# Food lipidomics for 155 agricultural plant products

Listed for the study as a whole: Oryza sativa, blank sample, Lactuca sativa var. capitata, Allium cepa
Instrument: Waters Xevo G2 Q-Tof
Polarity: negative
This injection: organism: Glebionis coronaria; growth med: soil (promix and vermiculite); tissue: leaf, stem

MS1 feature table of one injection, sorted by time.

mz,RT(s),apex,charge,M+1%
195.809,597,3.8e2,-,-
951.514,597,3.3e2,-,-
123.052,597,2.5e2,-,-
181.938,597,1.7e2,-,-
197.807,597,4.3e2,-,-
1463.036,597,2.9e2,-,-
219.848,597,2.8e2,-,-
199.807,598,2.5e2,-,-
106.040,598,1.7e2,-,-
698.483,598,2.1e2,-,-
755.431,598,2.0e2,-,-
107.021,598,1.5e2,-,-
673.492,598,3.2e2,-,-
1462.050,599,2.2e2,-,-
219.842,599,2.1e2,-,-
952.511,599,2.0e2,-,-
137.023,599,1.7e2,-,-
137.007,599,1.5e2,-,-
324.717,600,1.5e2,-,-
320.712,600,3.3e2,-,-
729.433,600,1.4e2,-,-
693.447,601,6.1e2,-,-
106.036,601,1.4e2,-,-
124.047,601,2.0e2,-,-
696.472,601,5.8e2,-,-
951.537,601,2.0e2,-,-
669.452,601,3.6e2,-,-
195.813,602,2.1e2,-,-
756.458,602,1.9e2,-,-
130.038,602,2.3e2,-,-
322.719,602,2.0e2,-,-
485.279,602,1.7e2,-,-
122.037,602,1.7e2,-,-
320.721,603,2.3e2,-,-
696.475,603,4.5e2,-,-
698.482,604,1.9e2,-,-
182.837,604,1.4e2,-,-
699.492,604,1.9e2,-,-
221.845,604,1.6e2,-,-
691.439,604,3.4e2,-,-
